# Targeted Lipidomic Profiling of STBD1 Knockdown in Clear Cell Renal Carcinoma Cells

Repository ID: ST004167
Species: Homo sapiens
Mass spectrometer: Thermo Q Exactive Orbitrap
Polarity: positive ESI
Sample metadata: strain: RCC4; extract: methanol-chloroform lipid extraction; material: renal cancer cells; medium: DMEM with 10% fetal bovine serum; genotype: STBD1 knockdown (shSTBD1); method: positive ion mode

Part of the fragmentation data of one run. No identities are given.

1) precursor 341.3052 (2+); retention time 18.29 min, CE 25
m/z 423.9400;3984 372.5063;4041 341.3055;10000 334.9877;3723 299.2589;4260 283.1982;3357 259.8803;4141 177.7934;4050 97.4810;7285 97.1015;5679 95.0861;9814 95.0735;3101.

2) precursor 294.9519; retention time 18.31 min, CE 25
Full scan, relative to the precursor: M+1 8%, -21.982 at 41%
m/z 294.9518;10000 277.2163;6899 264.7769;3318 133.8399;3721 132.1580;3450 109.1022;3396 95.0862;3840 88.9743;2991.

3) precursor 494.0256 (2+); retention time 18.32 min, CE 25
m/z 980.5862;1392 713.0705;1473 705.7310;5889 660.6805;1959 587.7975;1433 565.6344;3206 487.5068;1337 487.1479;1428 473.0043;4719 472.5052;8491 443.9395;1516 439.0895;1261 353.8707;1456 331.8477;1456 327.3743;3455 282.3163;10000 277.0924;1207 141.1026;2507 114.8654;1420 113.5092;1257 97.4835;2037 96.0539;1470.

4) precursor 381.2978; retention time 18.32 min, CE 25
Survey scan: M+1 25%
m/z 381.2979;10000 215.9339;2000 209.1347;2003 80.9083;1641.

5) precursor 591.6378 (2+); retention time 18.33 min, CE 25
m/z 1126.5736;137 1025.4281;138 634.6628;130 591.6373;10000 585.8348;148 548.6126;205 534.5963;152 376.1372;123 319.1568;119 216.9910;123 215.1398;123 214.5647;135 146.0953;122 117.5264;121.

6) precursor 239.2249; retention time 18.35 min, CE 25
m/z 133.0860;501 102.1283;10000 95.0862;676 89.0604;1255.

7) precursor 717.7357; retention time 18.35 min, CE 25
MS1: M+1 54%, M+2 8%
m/z 717.7295;3550 674.6859;2454 641.8367;976 630.9101;945 630.6790;1006 593.6344;9053 537.7950;997 479.9876;896 445.0754;898 125.1077;10000 118.9320;823 91.0888;912.

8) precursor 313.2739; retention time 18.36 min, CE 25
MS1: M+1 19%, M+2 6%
m/z 313.2723;10000 308.8109;1940 271.2271;6055 225.2214;2313 195.0825;1748 127.1118;3115 109.1016;2612 95.0861;3208 90.1131;1792 85.1022;2593 83.0863;3914 81.0707;2886 80.9487;2678.

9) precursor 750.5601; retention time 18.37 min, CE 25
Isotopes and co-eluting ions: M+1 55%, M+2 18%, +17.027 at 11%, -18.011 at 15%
m/z 395.6426;378 97.4858;458 97.4799;684 88.1128;10000.

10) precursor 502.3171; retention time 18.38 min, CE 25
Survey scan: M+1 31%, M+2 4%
m/z 260.0036;1063 183.0751;1168 113.2342;912 112.8377;906 110.7530;931 97.4808;2532 96.8088;963 88.1128;10000 80.6414;985.

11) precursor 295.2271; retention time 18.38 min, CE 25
m/z 295.2256;10000 277.2156;7665 182.9399;3540 181.1746;3299 174.0459;3284 109.1015;5225 90.9772;5145.

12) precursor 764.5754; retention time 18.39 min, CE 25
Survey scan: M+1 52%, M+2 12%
m/z 102.1283;10000.

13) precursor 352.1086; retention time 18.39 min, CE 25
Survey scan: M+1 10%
m/z 102.1283;10000.

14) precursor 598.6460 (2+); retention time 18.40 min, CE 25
m/z 901.0719;138 719.1000;158 648.6784;497 611.0939;141 598.6394;10000 548.6127;316 534.5970;161 349.2365;142 108.5645;131 97.4837;345 80.5979;127 76.6337;119.

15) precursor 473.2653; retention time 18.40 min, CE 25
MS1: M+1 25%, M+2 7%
m/z 384.2531;6636 262.6899;6230 243.2636;5029 179.6438;5083 168.3657;6431 145.4642;5322 97.4846;10000.

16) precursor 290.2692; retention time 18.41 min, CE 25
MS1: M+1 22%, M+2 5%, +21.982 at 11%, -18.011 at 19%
m/z 290.2673;10000 272.1287;376 242.2482;1510 228.2338;342 119.1546;316.

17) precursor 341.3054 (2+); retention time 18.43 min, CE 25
m/z 671.9594;3955 519.9279;3730 509.3030;3499 371.2981;4392 361.7175;3748 341.3067;10000 299.2576;5620 263.2356;3860 254.2178;3733 220.9933;3694 198.1837;3486 138.7008;3496 97.4845;5303 97.4791;4609 95.0860;5571 79.1254;3782 77.4218;3081.

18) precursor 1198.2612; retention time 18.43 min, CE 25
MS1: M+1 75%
m/z 1198.2656;10000 855.7231;430 605.6332;1459 577.6379;2000 549.6168;620 520.5856;464 503.6820;365 382.1641;393 137.0660;326 133.1407;632 106.0138;353 80.9678;314.

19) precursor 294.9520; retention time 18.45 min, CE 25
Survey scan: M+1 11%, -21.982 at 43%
m/z 294.9523;10000 277.2163;4155 259.2069;1499 119.0856;1844 78.9228;1547.

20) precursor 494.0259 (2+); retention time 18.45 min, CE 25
m/z 705.7275;6084 566.6456;1835 494.0248;2539 473.0024;2440 472.5024;6943 327.3730;2632 282.3158;10000 232.2193;1696 102.8914;1470 97.4836;3850 81.8968;1465 79.3597;1680.

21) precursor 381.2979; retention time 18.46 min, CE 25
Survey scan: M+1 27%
m/z 381.3002;10000 236.7834;3088 213.7864;2686 157.2815;2693 107.1499;2411 97.4802;4905.

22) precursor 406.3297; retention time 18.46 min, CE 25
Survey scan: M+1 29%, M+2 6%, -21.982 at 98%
m/z 406.3284;7324 360.3230;10000 276.0076;1136 232.8981;1139 142.9217;1234.

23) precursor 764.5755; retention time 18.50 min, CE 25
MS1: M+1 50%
m/z 102.1283;10000.

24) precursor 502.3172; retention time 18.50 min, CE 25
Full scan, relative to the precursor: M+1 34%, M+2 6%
m/z 275.9219;1136 152.3555;841 140.2786;980 97.4840;3274 88.1127;10000.

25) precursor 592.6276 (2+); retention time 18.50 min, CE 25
m/z 682.6595;235 624.5997;229 592.6270;10000 250.0110;224 222.3950;211 221.9679;204 183.4463;221 145.7643;200 144.1073;213 130.8809;220 97.4858;398 97.4795;378 80.4876;203.

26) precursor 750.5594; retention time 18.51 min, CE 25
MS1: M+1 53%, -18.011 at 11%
m/z 97.4845;513 97.4792;355 88.1128;10000.

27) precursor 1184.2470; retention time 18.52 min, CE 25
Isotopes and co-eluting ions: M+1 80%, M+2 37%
m/z 1184.2473;10000 578.9919;1666 420.7655;654 188.5018;644 165.4768;667 137.2046;587 97.4850;1177 97.4793;919.

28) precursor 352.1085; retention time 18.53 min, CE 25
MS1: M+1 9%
m/z 236.4031;348 226.7558;379 121.2290;380 102.1283;10000 97.4851;398 97.4799;404.

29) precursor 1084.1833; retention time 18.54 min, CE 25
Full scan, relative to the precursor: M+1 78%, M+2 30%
m/z 1084.1810;3850 562.5925;10000.

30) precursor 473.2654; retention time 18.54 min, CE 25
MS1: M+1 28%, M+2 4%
m/z 463.4465;7920 381.0906;6870 250.5226;7539 172.5805;7988 146.2623;8267 141.7509;8896 112.6659;7891 97.4836;10000.

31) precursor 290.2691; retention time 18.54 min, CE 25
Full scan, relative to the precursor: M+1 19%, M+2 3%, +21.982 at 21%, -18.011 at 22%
m/z 290.2680;10000 250.7593;372 242.2480;895 88.0720;356.

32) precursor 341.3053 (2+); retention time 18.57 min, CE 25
m/z 341.3055;9946 299.2572;10000 198.9928;3628 184.1678;5352 160.0206;3921 143.4098;3899 135.1174;5293 126.0780;4194 97.4856;6338 97.4802;6069 97.1017;4714 95.0860;5425 85.8249;4434 83.0863;4060 80.9486;4160 80.3550;3850.

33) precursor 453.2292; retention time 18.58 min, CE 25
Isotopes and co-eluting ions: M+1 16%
m/z 102.1283;10000.

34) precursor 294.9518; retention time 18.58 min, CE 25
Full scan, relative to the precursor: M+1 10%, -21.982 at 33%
m/z 294.9522;10000 277.2168;2502 250.1795;1462 137.8864;1472 125.9442;1602 119.0856;2008 109.1010;1573.

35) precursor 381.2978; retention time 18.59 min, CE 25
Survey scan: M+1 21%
m/z 381.2975;10000 331.0984;2471 286.9551;2272 144.9546;2012.

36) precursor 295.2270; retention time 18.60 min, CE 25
m/z 295.2253;10000 277.2152;5403 202.8638;3158 95.0859;5869 81.0706;3826.

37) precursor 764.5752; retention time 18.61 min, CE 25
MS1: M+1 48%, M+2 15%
m/z 102.1283;10000.

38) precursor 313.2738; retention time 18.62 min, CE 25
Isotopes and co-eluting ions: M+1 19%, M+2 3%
m/z 313.2718;10000 271.2273;7119 205.0161;1602 134.1385;1603 127.1113;1874 123.1177;2211 113.0965;1425 109.1021;3638 97.1018;1974 95.0861;6187 81.0704;4092 80.9486;1926.

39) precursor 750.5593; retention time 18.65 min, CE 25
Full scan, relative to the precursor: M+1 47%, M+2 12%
m/z 97.4865;316 97.4808;708 88.1127;10000.

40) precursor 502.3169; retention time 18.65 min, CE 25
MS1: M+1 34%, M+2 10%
m/z 174.8242;839 133.0569;930 91.0313;891 88.1126;10000.

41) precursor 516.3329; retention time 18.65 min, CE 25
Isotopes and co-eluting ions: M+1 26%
m/z 396.0749;1571 325.2160;1603 295.1658;1780 169.1051;1677 121.9965;1487 102.1282;10000 90.9775;1854.

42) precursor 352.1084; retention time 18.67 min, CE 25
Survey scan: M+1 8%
m/z 349.1823;364 216.0393;309 123.0518;329 102.1283;10000.

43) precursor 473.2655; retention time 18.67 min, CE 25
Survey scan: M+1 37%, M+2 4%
m/z 471.2642;7178 450.7552;8662 402.2583;8003 361.1915;7241 335.2684;7295 293.0808;6855 271.8069;7437 148.9531;7793 109.0363;10000 105.8984;6060.

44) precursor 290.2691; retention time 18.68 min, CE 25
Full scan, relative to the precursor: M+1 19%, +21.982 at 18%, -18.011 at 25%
m/z 290.2677;10000 277.0857;341 242.2475;1036 78.8868;259.

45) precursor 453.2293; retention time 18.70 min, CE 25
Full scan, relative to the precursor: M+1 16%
m/z 102.1283;10000.

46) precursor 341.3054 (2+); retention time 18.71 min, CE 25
m/z 341.3054;10000 299.2585;7437 298.1588;3252 207.2982;2849 141.0319;3323 114.4418;2930 97.4853;3513 97.4791;3162 95.0861;5781.

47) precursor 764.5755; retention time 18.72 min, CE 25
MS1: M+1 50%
m/z 102.1283;10000.

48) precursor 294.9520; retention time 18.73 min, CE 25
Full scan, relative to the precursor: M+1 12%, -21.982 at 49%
m/z 294.9516;10000 277.2162;3669 233.7827;1520 133.1012;1395 117.8555;1398 111.1175;1343 109.1021;1349 107.0860;1670.

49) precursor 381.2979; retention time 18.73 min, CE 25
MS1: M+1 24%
m/z 381.2979;10000 309.7668;2147 173.1830;1857 109.1017;2126 96.9687;1501 80.9487;2769.

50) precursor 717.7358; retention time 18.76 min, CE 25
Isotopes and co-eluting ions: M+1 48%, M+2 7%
m/z 717.7295;2742 674.6880;3252 593.6332;10000 443.6992;1063 247.1599;977 212.7591;894 148.8375;1013 126.1102;848 125.1076;8555.

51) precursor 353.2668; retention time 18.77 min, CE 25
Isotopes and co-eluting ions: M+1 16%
m/z 353.2660;10000 327.0270;3572 243.1078;3333 242.0342;3240 228.7963;3237 103.1319;7949.

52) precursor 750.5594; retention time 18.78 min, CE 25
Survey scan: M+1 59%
m/z 153.4278;352 149.1297;321 97.4819;1248 88.1127;10000.

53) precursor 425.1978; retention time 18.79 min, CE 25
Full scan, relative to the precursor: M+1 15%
m/z 230.5753;2416 102.1282;3142 97.4824;10000 88.1127;9971 82.8025;2017.

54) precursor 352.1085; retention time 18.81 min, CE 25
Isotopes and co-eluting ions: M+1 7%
m/z 337.0840;341 277.0842;309 210.2323;351 102.1283;10000.

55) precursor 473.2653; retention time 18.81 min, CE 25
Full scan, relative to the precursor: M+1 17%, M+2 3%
m/z 348.3535;3958 179.9914;3567 140.8239;3970 140.6485;3796 116.3910;3669 97.4809;10000 92.1726;3833.

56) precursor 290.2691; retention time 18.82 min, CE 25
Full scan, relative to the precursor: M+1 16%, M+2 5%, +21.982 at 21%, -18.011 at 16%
m/z 290.2678;10000 242.2480;1567 175.8296;362 161.9339;345 122.0823;361 81.0942;360.

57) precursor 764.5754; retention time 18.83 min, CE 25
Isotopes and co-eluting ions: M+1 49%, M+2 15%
m/z 102.1283;10000.

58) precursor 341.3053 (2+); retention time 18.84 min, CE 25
m/z 437.6796;3677 404.1880;4302 341.3052;8730 310.8951;3831 299.2589;10000 222.2395;3848 175.1139;3872 167.6916;4492 127.1122;3782 97.4839;6567 95.0861;7412 86.1046;3896 85.7584;3708 81.0706;4646.

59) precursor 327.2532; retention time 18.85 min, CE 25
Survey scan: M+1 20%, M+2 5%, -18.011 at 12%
m/z 327.2522;10000 133.0861;2288 127.1121;8301 109.1015;3762 97.1016;3340 95.0862;2612 89.0601;5767 83.0862;1892 80.9484;2749.

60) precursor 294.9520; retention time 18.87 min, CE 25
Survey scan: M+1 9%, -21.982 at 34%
m/z 294.9508;10000 281.9240;2245 277.2174;2981 156.1880;1854 153.9388;1891 136.9865;1980 133.9746;1750 102.0950;2102 95.0861;2468.

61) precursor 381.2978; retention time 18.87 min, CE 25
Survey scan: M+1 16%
m/z 381.2990;10000 218.9602;1566 138.2138;1646 134.2607;1550 114.2025;1572 97.4845;3533 92.7095;1494 79.1031;1263.

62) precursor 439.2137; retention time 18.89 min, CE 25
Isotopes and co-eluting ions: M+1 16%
m/z 284.9632;419 158.8293;367 102.1282;10000 88.1128;3408.

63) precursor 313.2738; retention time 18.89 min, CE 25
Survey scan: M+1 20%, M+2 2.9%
m/z 313.2733;10000 271.2267;6240 245.9216;3369 97.1015;2837 95.0860;5088 85.1018;3293 83.0863;3164 80.9488;4233.
